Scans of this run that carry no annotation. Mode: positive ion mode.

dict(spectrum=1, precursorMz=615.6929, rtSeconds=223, Mz=[86.098, 132.105, 226.087, 226.124, 228.137, 244.098, 245.191, 266.131, 355.170, 358.143, 436.239, 451.775, 454.238, 516.296, 516.797, 517.298, 565.832, 566.335], rel=[100.0, 44.3, 32.5, 79.5, 38.2, 38.3, 35.5, 34.5, 88.7, 30.0, 40.7, 41.7, 36.5, 98.0, 68.5, 30.6, 77.6, 56.5])

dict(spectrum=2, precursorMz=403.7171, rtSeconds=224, Mz=[70.066, 86.098, 110.072, 116.073, 120.084, 121.086, 141.105, 169.100, 217.140, 219.154, 220.154, 222.131, 245.120, 247.148, 248.152, 318.185, 347.190, 365.203], rel=[13.2, 6.8, 17.2, 13.4, 100.0, 9.0, 17.5, 14.1, 28.8, 38.3, 8.9, 6.2, 33.9, 29.7, 6.8, 8.7, 7.5, 24.7])

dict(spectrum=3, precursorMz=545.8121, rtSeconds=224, Mz=[70.067, 120.083, 129.104, 143.120, 199.111, 204.139, 217.138, 218.140, 227.107, 245.134, 326.178, 338.695, 351.210, 374.178, 450.280, 460.757, 461.257, 473.248], rel=[20.3, 31.0, 13.9, 27.5, 33.4, 39.4, 100.0, 16.0, 99.9, 32.5, 51.4, 14.3, 43.0, 15.5, 18.7, 16.6, 13.0, 14.9])

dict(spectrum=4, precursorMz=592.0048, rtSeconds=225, Mz=[86.098, 110.073, 115.089, 136.077, 155.094, 226.124, 228.138, 244.099, 266.130, 302.224, 305.141, 323.153, 355.167, 408.243, 436.240, 437.243, 529.355, 533.294], rel=[10.4, 24.2, 11.2, 10.4, 12.3, 19.3, 10.4, 17.0, 37.0, 9.5, 10.6, 31.8, 15.1, 27.9, 100.0, 22.7, 12.6, 9.5])

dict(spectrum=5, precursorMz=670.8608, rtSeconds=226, Mz=[110.072, 136.076, 173.130, 201.125, 202.128, 217.136, 235.145, 245.130, 270.122, 300.194, 337.227, 365.221, 480.261, 502.282, 521.267, 537.283, 634.337, 635.340], rel=[9.0, 20.7, 65.3, 100.0, 13.2, 21.8, 10.0, 13.2, 33.3, 50.1, 14.8, 10.6, 10.3, 13.0, 9.8, 10.1, 70.4, 26.7])

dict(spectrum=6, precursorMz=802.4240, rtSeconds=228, Mz=[200.139, 228.133, 244.092, 245.185, 266.124, 355.161, 358.135, 395.694, 408.234, 436.229, 437.230, 445.229, 471.220, 623.313, 623.814, 736.876, 737.376, 790.383], rel=[22.0, 26.4, 33.3, 18.1, 28.7, 19.0, 23.1, 34.1, 26.1, 100.0, 22.8, 28.7, 22.7, 31.8, 24.2, 37.2, 35.9, 36.3])

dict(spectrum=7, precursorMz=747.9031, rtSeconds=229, Mz=[120.080, 169.096, 217.133, 219.148, 220.152, 227.102, 245.128, 247.143, 318.180, 326.170, 461.271, 467.254, 589.315, 589.816, 608.339, 624.834, 625.335, 747.902], rel=[57.1, 21.6, 45.5, 100.0, 15.1, 19.4, 26.8, 82.2, 21.7, 19.7, 14.6, 28.7, 36.0, 29.9, 15.7, 33.0, 29.5, 36.2])

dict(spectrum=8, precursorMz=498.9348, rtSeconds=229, Mz=[70.065, 120.080, 121.083, 129.101, 141.101, 169.095, 186.122, 199.106, 217.132, 219.147, 220.150, 226.117, 227.101, 245.126, 247.142, 258.142, 326.169, 461.268], rel=[8.3, 100.0, 9.7, 25.2, 11.2, 12.1, 14.2, 13.3, 23.8, 33.3, 5.6, 6.7, 23.7, 9.5, 13.0, 7.6, 9.0, 8.5])

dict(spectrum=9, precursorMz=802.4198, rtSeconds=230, Mz=[86.097, 200.137, 228.133, 244.090, 245.183, 266.123, 358.133, 395.693, 408.232, 436.227, 437.228, 445.227, 623.310, 623.810, 736.872, 737.372, 737.875, 790.379], rel=[22.6, 22.9, 25.2, 36.9, 20.1, 20.5, 21.1, 28.9, 29.5, 100.0, 24.7, 28.4, 29.5, 23.2, 35.3, 35.5, 19.1, 31.7])

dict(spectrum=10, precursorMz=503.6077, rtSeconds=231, Mz=[70.066, 120.080, 121.083, 129.101, 141.101, 169.096, 186.122, 199.106, 217.132, 219.148, 227.101, 245.127, 247.142, 272.159, 290.169, 326.169, 474.261, 475.284], rel=[6.9, 100.0, 10.7, 23.6, 14.3, 14.0, 14.8, 15.2, 26.2, 39.3, 28.9, 12.1, 15.6, 12.9, 7.0, 10.2, 8.9, 11.6])

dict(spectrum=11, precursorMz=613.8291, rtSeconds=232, Mz=[120.080, 136.073, 156.076, 173.128, 201.122, 217.132, 245.127, 300.191, 335.234, 337.221, 365.217, 366.213, 423.234, 460.250, 478.260, 479.262, 520.285, 521.290], rel=[19.5, 27.4, 46.8, 89.3, 100.0, 32.9, 16.5, 34.1, 21.7, 30.6, 20.8, 20.7, 14.6, 34.0, 54.5, 17.6, 72.9, 27.7])

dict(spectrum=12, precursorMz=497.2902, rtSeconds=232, Mz=[70.066, 120.080, 121.083, 129.102, 141.101, 169.098, 186.122, 191.117, 199.108, 217.131, 219.146, 226.117, 227.101, 245.127, 247.143, 258.142, 326.169, 461.273], rel=[14.7, 100.0, 12.6, 29.2, 15.9, 16.7, 7.3, 7.5, 18.8, 24.1, 30.7, 15.0, 35.1, 10.9, 14.1, 8.6, 13.5, 7.8])

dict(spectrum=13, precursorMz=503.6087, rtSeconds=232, Mz=[70.066, 120.080, 121.083, 129.101, 141.101, 169.096, 186.123, 199.107, 217.133, 219.148, 220.152, 227.102, 245.128, 247.142, 272.159, 326.170, 474.260, 475.284], rel=[7.3, 100.0, 10.0, 26.9, 12.8, 13.7, 14.8, 14.8, 26.8, 38.7, 5.8, 27.7, 10.9, 14.5, 11.0, 8.8, 6.2, 10.1])

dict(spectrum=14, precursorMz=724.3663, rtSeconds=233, Mz=[120.080, 132.101, 169.134, 197.127, 215.137, 217.131, 219.148, 227.101, 233.149, 245.127, 247.142, 285.118, 326.169, 327.172, 475.217, 542.748, 543.252, 570.292], rel=[47.8, 23.3, 64.0, 51.2, 27.5, 29.7, 55.4, 23.4, 100.0, 25.8, 32.9, 24.7, 89.7, 25.5, 27.6, 30.5, 27.1, 23.5])

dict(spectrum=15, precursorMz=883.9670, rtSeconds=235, Mz=[136.076, 147.075, 173.128, 201.123, 202.125, 217.133, 235.145, 244.128, 245.129, 300.191, 301.196, 463.255, 652.342, 652.841, 733.875, 734.375, 816.435, 883.967], rel=[8.8, 10.9, 17.2, 60.4, 6.1, 12.0, 5.3, 100.0, 17.7, 62.5, 7.8, 11.6, 13.2, 10.2, 8.9, 6.9, 11.3, 15.4])

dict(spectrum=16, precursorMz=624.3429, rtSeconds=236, Mz=[201.124, 475.992, 477.989, 540.005, 558.016, 622.029], rel=[2.1, 2.3, 3.9, 10.4, 4.0, 100.0])

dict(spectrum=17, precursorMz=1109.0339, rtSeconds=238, Mz=[183.149, 211.144, 212.103, 316.150, 413.202, 415.234, 416.237, 422.240, 527.246, 546.275, 737.383, 845.411, 845.912, 950.959, 951.461, 951.964, 952.463, 1109.032], rel=[15.6, 24.8, 39.6, 9.9, 8.2, 100.0, 21.4, 12.0, 10.7, 9.8, 9.2, 11.6, 8.4, 43.8, 35.0, 19.1, 9.1, 74.2])

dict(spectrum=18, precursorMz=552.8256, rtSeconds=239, Mz=[86.097, 136.075, 137.079, 171.111, 175.119, 193.097, 214.157, 215.140, 243.132, 249.160, 258.110, 288.201, 334.176, 371.193, 372.193, 401.287, 529.348, 530.344], rel=[17.0, 100.0, 13.9, 5.6, 19.1, 10.0, 5.8, 5.3, 6.8, 11.4, 12.9, 11.7, 16.2, 13.0, 4.9, 8.3, 14.6, 8.3])

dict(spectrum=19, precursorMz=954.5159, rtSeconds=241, Mz=[110.072, 155.093, 186.088, 249.098, 266.126, 267.127, 299.171, 305.137, 323.147, 408.237, 409.240, 436.232, 437.234, 736.400, 885.483, 945.502, 946.000, 954.514], rel=[10.1, 8.3, 2.3, 6.0, 24.0, 2.9, 2.8, 3.0, 9.9, 12.3, 2.6, 29.8, 5.7, 2.4, 2.3, 3.6, 3.0, 100.0])

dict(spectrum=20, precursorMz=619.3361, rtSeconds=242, Mz=[120.081, 169.097, 199.108, 204.134, 217.134, 219.149, 220.153, 227.103, 245.129, 247.144, 248.148, 326.172, 351.204, 450.272, 460.749, 461.250, 473.241, 496.267], rel=[81.3, 14.5, 10.6, 15.7, 32.9, 100.0, 16.4, 40.5, 21.3, 56.8, 10.8, 34.9, 26.4, 13.4, 16.5, 11.2, 11.4, 10.8])

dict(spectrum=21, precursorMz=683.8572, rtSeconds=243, Mz=[120.081, 129.102, 169.097, 186.124, 217.133, 219.149, 220.153, 227.103, 245.129, 247.144, 248.147, 318.182, 326.171, 333.180, 480.245, 525.270, 560.788, 561.291], rel=[70.8, 17.7, 15.3, 13.7, 30.8, 100.0, 15.8, 33.2, 24.2, 63.6, 13.2, 15.5, 27.4, 14.8, 17.6, 15.1, 15.7, 15.9])

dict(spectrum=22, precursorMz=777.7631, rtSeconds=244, Mz=[86.097, 131.118, 136.075, 175.119, 183.150, 225.123, 242.150, 243.152, 249.160, 277.155, 292.130, 351.203, 405.214, 406.217, 464.756, 530.341, 645.369, 761.431], rel=[18.8, 33.3, 33.9, 12.8, 14.1, 16.7, 100.0, 13.2, 22.7, 19.1, 18.7, 13.1, 53.4, 12.9, 15.8, 18.5, 12.9, 17.0])

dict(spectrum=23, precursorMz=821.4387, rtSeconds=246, Mz=[120.080, 217.133, 227.103, 245.130, 267.149, 268.153, 295.145, 296.148, 394.213, 395.217, 461.274, 465.248, 589.319, 589.819, 608.344, 624.837, 625.337, 821.440], rel=[33.8, 13.3, 9.0, 11.4, 63.2, 13.1, 100.0, 21.3, 46.9, 13.7, 7.6, 11.6, 12.7, 12.3, 9.2, 10.2, 8.3, 34.1])

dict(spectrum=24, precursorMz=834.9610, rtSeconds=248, Mz=[120.080, 136.076, 169.132, 181.098, 185.165, 197.129, 229.155, 244.130, 258.110, 264.136, 275.104, 279.171, 292.130, 293.135, 421.172, 624.880, 625.378, 834.962], rel=[28.4, 75.0, 33.8, 47.8, 19.0, 26.7, 63.2, 17.1, 11.9, 12.5, 17.7, 16.4, 100.0, 15.3, 58.7, 30.2, 21.8, 48.5])

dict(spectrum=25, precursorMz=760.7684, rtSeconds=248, Mz=[129.102, 140.070, 169.134, 185.092, 197.129, 202.119, 227.103, 230.114, 296.197, 326.173, 342.182, 395.268, 409.209, 508.279, 537.304, 583.323, 606.365, 624.374], rel=[37.7, 43.3, 57.1, 38.7, 62.1, 46.5, 38.5, 47.5, 100.0, 30.1, 39.9, 36.4, 42.6, 35.1, 43.2, 52.0, 40.7, 34.3])

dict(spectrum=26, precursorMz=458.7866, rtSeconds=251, Mz=[70.065, 86.099, 110.071, 138.064, 183.150, 200.141, 223.157, 229.153, 230.160, 233.141, 251.150, 261.135, 279.147, 347.184, 348.174, 365.194, 366.196, 374.217], rel=[12.3, 10.7, 59.4, 12.4, 8.0, 13.6, 16.8, 90.8, 11.7, 16.0, 22.6, 11.1, 9.1, 33.0, 14.9, 100.0, 20.8, 8.1])

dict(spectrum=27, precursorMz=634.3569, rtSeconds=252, Mz=[86.097, 136.076, 137.079, 175.119, 193.097, 221.092, 249.160, 250.163, 258.109, 271.176, 277.155, 278.158, 288.203, 334.177, 335.178, 371.193, 469.245, 529.346], rel=[6.5, 100.0, 9.9, 10.2, 6.6, 5.5, 44.6, 8.3, 3.7, 3.4, 16.7, 3.2, 3.3, 16.5, 3.4, 5.3, 3.2, 7.1])

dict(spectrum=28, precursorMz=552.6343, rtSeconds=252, Mz=[120.081, 121.084, 129.102, 186.125, 199.107, 200.104, 217.133, 219.149, 227.102, 245.128, 267.149, 268.154, 272.160, 295.145, 326.173, 394.212, 474.264, 475.284], rel=[100.0, 10.7, 17.5, 9.4, 14.6, 7.0, 23.2, 10.5, 25.2, 11.2, 32.7, 8.4, 8.0, 29.0, 10.9, 7.9, 7.8, 8.8])

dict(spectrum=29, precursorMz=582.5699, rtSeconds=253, Mz=[120.081, 121.084, 129.102, 141.102, 169.097, 186.123, 199.108, 217.133, 219.150, 227.103, 245.128, 267.149, 268.155, 295.145, 296.149, 326.173, 394.214, 516.792], rel=[100.0, 7.8, 17.2, 7.9, 8.0, 9.3, 13.4, 28.7, 8.6, 25.0, 12.5, 43.8, 8.0, 25.9, 5.7, 13.3, 6.8, 9.6])

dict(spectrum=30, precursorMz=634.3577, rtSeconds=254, Mz=[86.097, 119.049, 136.075, 137.079, 175.119, 193.097, 221.092, 243.136, 249.160, 250.163, 258.109, 271.178, 277.155, 288.200, 334.176, 335.179, 371.194, 529.347], rel=[8.4, 3.5, 100.0, 9.7, 9.1, 5.7, 4.9, 3.3, 41.6, 8.5, 4.3, 3.7, 12.6, 3.4, 14.7, 3.1, 6.9, 7.1])

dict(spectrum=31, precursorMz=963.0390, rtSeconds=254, Mz=[197.129, 199.108, 296.198, 298.177, 299.179, 369.249, 395.265, 397.246, 398.249, 468.320, 478.305, 496.315, 497.318, 714.883, 715.384, 715.888, 961.517, 963.039], rel=[9.9, 15.3, 14.6, 51.8, 10.9, 14.5, 10.4, 100.0, 18.3, 17.3, 11.4, 91.9, 26.9, 40.1, 25.9, 15.0, 8.2, 47.0])

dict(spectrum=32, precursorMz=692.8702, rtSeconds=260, Mz=[120.081, 204.134, 217.134, 227.103, 245.129, 267.150, 268.153, 295.145, 296.148, 326.172, 351.203, 394.214, 395.217, 450.273, 460.749, 471.225, 676.368, 677.371], rel=[83.9, 10.2, 16.9, 28.6, 16.2, 100.0, 21.6, 96.3, 21.4, 29.3, 18.8, 29.8, 9.3, 10.4, 10.4, 9.7, 43.9, 18.5])

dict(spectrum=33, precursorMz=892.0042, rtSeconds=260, Mz=[136.076, 169.134, 181.097, 183.149, 197.128, 211.145, 258.110, 275.103, 292.130, 293.133, 342.240, 421.173, 422.175, 617.296, 681.419, 681.919, 730.378, 892.005], rel=[60.0, 20.0, 36.4, 13.5, 19.1, 18.0, 16.1, 18.7, 100.0, 15.8, 40.6, 61.6, 13.7, 11.6, 26.6, 20.1, 17.3, 71.0])

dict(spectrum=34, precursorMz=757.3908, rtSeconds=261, Mz=[120.081, 129.102, 217.133, 227.103, 245.130, 267.150, 268.154, 295.145, 296.148, 326.170, 394.213, 395.218, 409.208, 465.252, 471.227, 473.237, 480.247, 570.291], rel=[56.4, 11.0, 11.0, 19.1, 15.9, 79.6, 18.9, 100.0, 20.7, 21.6, 36.3, 13.5, 10.2, 9.0, 9.2, 9.1, 11.1, 8.4])

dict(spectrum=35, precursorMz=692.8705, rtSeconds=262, Mz=[120.081, 204.135, 217.134, 227.103, 245.129, 267.150, 268.153, 295.145, 296.148, 326.172, 351.204, 394.214, 450.272, 460.748, 471.225, 473.241, 676.368, 677.371], rel=[90.5, 11.2, 18.8, 32.9, 16.0, 100.0, 21.7, 88.2, 20.2, 29.3, 18.8, 25.2, 9.5, 8.3, 9.3, 8.8, 38.2, 16.3])

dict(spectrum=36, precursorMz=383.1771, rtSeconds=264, Mz=[72.082, 103.056, 119.048, 120.081, 121.084, 136.076, 171.079, 228.101, 241.091, 285.123, 294.131, 326.145, 327.154, 334.142, 335.158, 340.147, 358.151, 380.664], rel=[4.6, 23.2, 8.3, 100.0, 9.3, 25.2, 3.7, 4.2, 4.9, 5.3, 4.4, 31.5, 3.9, 4.4, 3.8, 5.4, 10.0, 4.8])

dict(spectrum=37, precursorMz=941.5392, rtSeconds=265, Mz=[136.076, 181.097, 197.129, 211.144, 231.171, 292.130, 421.173, 441.309, 615.873, 617.295, 730.379, 730.954, 731.455, 825.955, 826.458, 882.498, 883.000, 941.539], rel=[42.3, 26.8, 13.1, 13.6, 14.7, 77.1, 63.9, 26.3, 13.6, 14.9, 20.3, 22.5, 15.6, 19.4, 15.6, 16.2, 14.5, 100.0])

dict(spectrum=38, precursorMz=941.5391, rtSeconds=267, Mz=[136.076, 169.134, 181.097, 197.128, 211.144, 231.171, 275.103, 292.130, 421.173, 441.308, 617.295, 730.379, 730.955, 731.456, 825.956, 826.457, 882.498, 941.539], rel=[55.5, 17.7, 37.6, 17.4, 17.6, 18.2, 18.1, 100.0, 75.3, 31.1, 17.0, 22.5, 24.8, 17.5, 18.8, 16.5, 16.1, 89.0])

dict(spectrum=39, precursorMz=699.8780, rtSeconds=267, Mz=[120.081, 217.134, 218.149, 219.149, 227.103, 245.128, 267.149, 268.152, 295.144, 296.147, 326.172, 365.218, 394.213, 464.288, 467.756, 471.226, 690.383, 691.385], rel=[72.9, 16.7, 12.1, 9.0, 27.3, 18.0, 100.0, 21.5, 99.2, 19.8, 27.4, 17.0, 26.5, 9.0, 8.5, 8.3, 37.1, 16.4])

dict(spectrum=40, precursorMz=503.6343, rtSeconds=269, Mz=[86.097, 119.049, 129.066, 136.076, 137.079, 193.096, 215.138, 221.092, 240.099, 249.160, 250.162, 253.166, 258.109, 277.155, 334.176, 353.249, 371.259, 416.300], rel=[7.3, 7.1, 2.6, 100.0, 10.0, 13.8, 2.9, 6.6, 3.5, 19.0, 3.0, 5.3, 3.3, 3.1, 6.1, 4.1, 10.8, 3.7])

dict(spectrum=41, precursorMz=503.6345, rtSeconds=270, Mz=[86.097, 91.054, 119.049, 136.076, 137.079, 147.114, 193.097, 221.093, 243.134, 249.160, 250.163, 253.164, 258.109, 277.155, 334.174, 371.193, 371.258, 399.273], rel=[10.7, 3.6, 5.7, 100.0, 8.6, 3.0, 18.0, 6.1, 3.2, 14.8, 3.6, 3.8, 3.2, 4.0, 5.3, 4.6, 3.5, 3.2])

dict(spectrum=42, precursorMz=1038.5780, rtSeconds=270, Mz=[197.128, 296.197, 340.162, 453.247, 583.327, 635.354, 638.354, 653.363, 654.366, 714.883, 715.384, 715.884, 716.387, 834.477, 846.444, 933.544, 1032.613, 1033.614], rel=[9.8, 16.0, 21.8, 30.0, 16.4, 13.4, 19.1, 61.8, 22.3, 100.0, 83.3, 39.3, 16.5, 10.6, 10.0, 19.2, 25.5, 16.4])

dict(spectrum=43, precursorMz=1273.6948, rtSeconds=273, Mz=[197.128, 296.198, 409.246, 537.306, 583.324, 638.355, 728.395, 828.465, 828.966, 829.465, 829.966, 896.514, 896.849, 897.183, 1026.097, 1032.608, 1202.633, 1273.700], rel=[16.7, 32.3, 17.1, 27.1, 22.4, 40.2, 25.3, 100.0, 87.5, 45.8, 16.8, 22.9, 33.0, 24.4, 20.2, 27.4, 17.0, 31.5])

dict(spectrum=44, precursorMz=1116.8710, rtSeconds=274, Mz=[197.129, 296.198, 300.192, 340.163, 453.248, 583.327, 638.351, 700.362, 722.879, 723.379, 757.407, 828.468, 828.966, 835.478, 887.970, 888.478, 1032.614, 1033.612], rel=[60.4, 52.1, 48.1, 63.2, 38.1, 38.4, 65.5, 38.3, 100.0, 66.8, 34.0, 73.2, 89.1, 41.9, 40.7, 37.8, 75.9, 40.4])

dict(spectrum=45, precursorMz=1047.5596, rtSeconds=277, Mz=[183.149, 339.203, 344.127, 347.172, 410.241, 457.212, 557.307, 585.270, 591.350, 656.310, 657.312, 801.491, 802.493, 803.375, 804.380, 916.464, 917.463, 1047.560], rel=[18.5, 100.0, 32.1, 18.3, 47.6, 22.0, 28.1, 31.2, 25.5, 81.6, 28.3, 39.1, 20.2, 70.9, 24.8, 49.9, 27.7, 60.6])

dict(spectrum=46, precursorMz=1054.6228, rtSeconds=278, Mz=[136.075, 199.181, 227.176, 258.108, 292.129, 390.240, 421.173, 441.308, 518.299, 534.256, 619.346, 647.341, 648.344, 843.465, 939.040, 939.539, 956.547, 1054.624], rel=[23.0, 19.8, 33.7, 16.0, 34.8, 16.7, 34.7, 31.2, 25.3, 18.1, 12.7, 64.5, 21.6, 12.0, 13.9, 13.1, 14.4, 100.0])

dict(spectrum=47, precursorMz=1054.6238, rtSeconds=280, Mz=[136.075, 181.096, 199.181, 211.144, 227.176, 258.109, 292.130, 390.240, 421.173, 441.308, 518.300, 534.258, 619.346, 647.341, 648.342, 939.542, 956.547, 1054.625], rel=[42.2, 16.2, 31.0, 18.6, 57.7, 29.3, 63.4, 22.7, 53.0, 38.1, 33.4, 19.8, 19.4, 76.1, 24.0, 18.0, 19.7, 100.0])

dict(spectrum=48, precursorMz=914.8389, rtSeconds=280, Mz=[199.109, 226.119, 227.103, 249.127, 296.197, 326.172, 340.162, 342.182, 453.246, 455.266, 475.224, 583.325, 584.328, 635.353, 638.352, 653.364, 654.366, 908.493], rel=[21.9, 26.0, 70.2, 23.4, 21.7, 51.0, 44.6, 24.2, 49.0, 35.6, 96.9, 100.0, 34.5, 21.4, 36.4, 80.2, 25.9, 18.8])

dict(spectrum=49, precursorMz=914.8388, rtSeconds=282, Mz=[199.109, 226.120, 227.102, 249.127, 326.171, 340.164, 342.182, 453.246, 455.267, 475.223, 476.226, 583.325, 584.328, 635.353, 638.351, 653.365, 654.369, 809.422], rel=[21.8, 27.9, 93.3, 30.9, 50.9, 49.4, 34.7, 58.4, 38.7, 91.0, 22.4, 100.0, 31.5, 21.9, 39.2, 80.8, 30.0, 22.7])

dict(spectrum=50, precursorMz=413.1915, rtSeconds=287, Mz=[103.053, 120.081, 121.083, 136.073, 287.129, 289.153, 301.132, 326.151, 335.161, 335.658, 349.158, 349.656, 358.155, 360.663, 390.672, 399.680, 400.181, 400.681], rel=[14.1, 100.0, 18.4, 5.0, 7.3, 8.4, 5.8, 13.2, 20.5, 6.5, 9.0, 5.0, 13.5, 5.4, 9.5, 30.5, 19.2, 9.6])

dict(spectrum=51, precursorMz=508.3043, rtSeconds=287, Mz=[86.097, 119.051, 136.076, 193.097, 194.099, 214.159, 221.090, 240.099, 249.160, 277.146, 334.172, 371.192, 385.159, 430.320, 506.308], rel=[7.4, 6.2, 100.0, 17.2, 5.3, 6.2, 6.4, 6.5, 14.2, 6.0, 8.4, 6.6, 15.8, 5.8, 15.6])

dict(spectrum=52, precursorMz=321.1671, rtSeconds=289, Mz=[122.061, 123.069, 136.075, 137.080, 179.131, 192.142, 262.215, 290.211, 291.214], rel=[7.9, 9.8, 5.7, 5.0, 13.1, 11.6, 19.2, 100.0, 21.1])

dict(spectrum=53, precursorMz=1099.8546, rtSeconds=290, Mz=[201.123, 296.197, 300.192, 340.163, 453.248, 463.256, 583.326, 638.352, 705.906, 706.404, 714.883, 715.384, 715.885, 933.542, 968.023, 968.527, 1032.609, 1033.615], rel=[16.9, 17.3, 34.9, 37.0, 23.4, 14.8, 14.7, 21.5, 14.0, 13.8, 100.0, 70.1, 35.7, 16.6, 17.6, 14.9, 32.1, 20.1])

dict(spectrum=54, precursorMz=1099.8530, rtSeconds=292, Mz=[169.134, 197.128, 201.123, 296.199, 300.192, 340.163, 453.246, 583.326, 638.349, 705.903, 706.407, 714.886, 715.383, 721.888, 722.395, 933.542, 1032.609, 1033.608], rel=[40.8, 47.3, 57.6, 44.1, 94.8, 82.3, 49.3, 41.7, 55.6, 93.6, 100.0, 65.6, 58.0, 77.7, 71.9, 39.0, 63.7, 52.2])

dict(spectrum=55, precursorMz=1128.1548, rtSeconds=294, Mz=[136.075, 211.143, 233.165, 244.130, 261.161, 340.161, 374.245, 421.173, 441.308, 475.223, 537.303, 635.855, 764.415, 764.922, 794.409, 795.410, 1032.607, 1128.157], rel=[56.0, 39.4, 41.2, 52.6, 100.0, 53.9, 92.1, 44.0, 51.9, 45.1, 48.4, 57.5, 81.5, 80.8, 77.9, 41.6, 38.2, 96.5])

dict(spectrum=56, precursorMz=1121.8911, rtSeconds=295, Mz=[120.081, 136.076, 169.134, 185.165, 197.129, 213.160, 231.170, 292.130, 310.214, 421.174, 441.309, 730.954, 731.457, 743.748, 744.082, 1008.549, 1008.883, 1094.677], rel=[56.8, 74.1, 84.0, 53.5, 97.6, 71.3, 65.5, 55.4, 85.8, 59.7, 83.3, 100.0, 84.0, 53.1, 54.1, 65.4, 54.6, 61.9])

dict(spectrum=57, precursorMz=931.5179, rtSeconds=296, Mz=[86.097, 136.076, 143.118, 169.134, 171.113, 197.129, 231.170, 233.129, 261.124, 613.804, 649.323, 649.827, 722.857, 723.359, 734.375, 779.399, 779.900, 835.940], rel=[37.1, 51.8, 73.6, 47.5, 40.5, 37.1, 89.7, 70.3, 48.2, 52.6, 100.0, 67.3, 61.4, 46.6, 43.5, 58.9, 48.9, 40.7])

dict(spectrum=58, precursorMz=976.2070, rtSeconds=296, Mz=[136.076, 169.134, 182.045, 183.149, 197.128, 211.144, 231.170, 258.108, 263.070, 292.130, 339.203, 421.172, 441.306, 473.209, 672.303, 730.954, 731.457, 932.459], rel=[93.8, 73.2, 72.9, 90.0, 54.9, 56.0, 100.0, 56.9, 97.2, 68.6, 78.0, 56.9, 73.4, 73.2, 70.0, 51.1, 52.1, 64.1])

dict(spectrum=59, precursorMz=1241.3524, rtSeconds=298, Mz=[441.309, 649.324, 649.826, 722.857, 730.953, 731.457, 734.375, 734.877, 807.912, 864.452, 864.953, 920.994, 921.497, 1131.076, 1131.582, 1132.081, 1151.696, 1241.353], rel=[89.8, 100.0, 74.8, 64.0, 81.2, 60.5, 90.0, 66.7, 73.3, 91.9, 76.4, 75.1, 71.8, 79.9, 96.2, 65.0, 88.7, 83.8])

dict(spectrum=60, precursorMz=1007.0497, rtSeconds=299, Mz=[199.109, 201.124, 226.117, 227.103, 249.127, 296.197, 300.192, 326.170, 340.163, 342.182, 453.248, 455.266, 475.223, 476.228, 583.327, 584.327, 638.355, 809.420], rel=[28.9, 55.1, 26.6, 88.5, 30.9, 26.9, 71.7, 54.8, 63.8, 33.3, 41.8, 30.5, 100.0, 27.3, 89.0, 30.6, 48.8, 23.2])

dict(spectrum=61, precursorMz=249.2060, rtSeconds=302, Mz=[146.016, 160.074, 173.084, 174.091, 176.021, 177.024, 178.036, 189.025, 190.032, 194.025, 204.048, 205.056, 206.062, 207.065, 220.080, 221.087, 222.058, 237.085], rel=[2.8, 4.7, 6.7, 3.7, 4.8, 19.1, 4.0, 5.3, 16.9, 5.8, 34.5, 64.1, 31.0, 4.0, 100.0, 64.1, 47.5, 15.2])

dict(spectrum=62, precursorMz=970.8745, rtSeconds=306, Mz=[136.075, 169.134, 183.149, 197.129, 211.145, 219.080, 231.171, 339.204, 344.128, 410.241, 441.309, 557.310, 656.309, 670.395, 730.955, 783.479, 803.379, 916.463], rel=[46.6, 44.3, 53.6, 37.5, 52.1, 48.8, 100.0, 94.6, 46.4, 43.3, 58.5, 35.7, 61.9, 44.7, 42.6, 35.5, 40.4, 42.5])

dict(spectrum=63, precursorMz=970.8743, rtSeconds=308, Mz=[136.076, 169.134, 183.149, 211.144, 219.080, 231.170, 292.130, 339.203, 344.128, 410.241, 441.309, 557.309, 656.309, 670.394, 730.954, 783.478, 803.377, 916.463], rel=[52.2, 48.0, 54.0, 56.2, 53.9, 100.0, 41.1, 98.1, 52.4, 51.3, 55.5, 40.8, 63.2, 51.2, 45.5, 42.4, 44.6, 49.6])

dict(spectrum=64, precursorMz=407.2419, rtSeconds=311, Mz=[109.101, 405.227, 407.242], rel=[10.5, 14.0, 100.0])

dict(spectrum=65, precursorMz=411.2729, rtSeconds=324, Mz=[149.013, 281.175, 337.240, 409.258, 411.272], rel=[1.2, 1.0, 1.9, 24.7, 100.0])

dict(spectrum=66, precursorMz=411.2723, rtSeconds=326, Mz=[281.141, 409.257, 411.271], rel=[2.5, 27.3, 100.0])

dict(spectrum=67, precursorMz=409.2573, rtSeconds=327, Mz=[407.238, 409.257], rel=[10.2, 100.0])

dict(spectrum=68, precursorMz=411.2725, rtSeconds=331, Mz=[167.064, 337.237, 351.188, 353.205, 409.256, 411.273], rel=[1.4, 1.4, 1.6, 1.2, 24.2, 100.0])

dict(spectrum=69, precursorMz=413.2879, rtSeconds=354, Mz=[119.085, 241.073, 353.198, 371.210, 410.263, 411.266, 413.289], rel=[9.7, 3.4, 13.2, 9.4, 4.7, 8.5, 100.0])

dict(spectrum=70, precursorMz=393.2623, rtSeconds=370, Mz=[335.191, 391.246, 393.261], rel=[3.1, 42.0, 100.0])

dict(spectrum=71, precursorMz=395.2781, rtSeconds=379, Mz=[329.201, 379.312, 392.247, 393.257, 395.277], rel=[5.1, 6.2, 9.2, 28.1, 100.0])

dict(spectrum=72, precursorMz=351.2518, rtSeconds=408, Mz=[209.114, 337.207, 349.237, 351.251], rel=[6.2, 6.2, 29.2, 100.0])

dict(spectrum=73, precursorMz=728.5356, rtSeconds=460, Mz=[197.120, 206.125, 243.143, 337.205, 374.258, 374.760, 375.261, 377.267, 378.270], rel=[4.9, 4.3, 3.7, 5.7, 53.8, 28.9, 8.9, 100.0, 16.2])

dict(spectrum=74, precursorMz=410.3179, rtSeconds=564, Mz=[81.070, 107.087, 150.062, 151.075, 152.078, 165.091, 177.091, 189.089, 190.097, 191.105, 192.114, 193.121, 202.099, 203.106, 205.122, 206.127, 217.123, 408.304], rel=[5.6, 6.2, 7.7, 100.0, 14.8, 6.7, 6.8, 20.9, 5.3, 24.5, 7.2, 6.7, 5.6, 16.1, 14.0, 8.3, 11.8, 6.1])

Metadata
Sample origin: Mus musculus
Instrument: impact
Method: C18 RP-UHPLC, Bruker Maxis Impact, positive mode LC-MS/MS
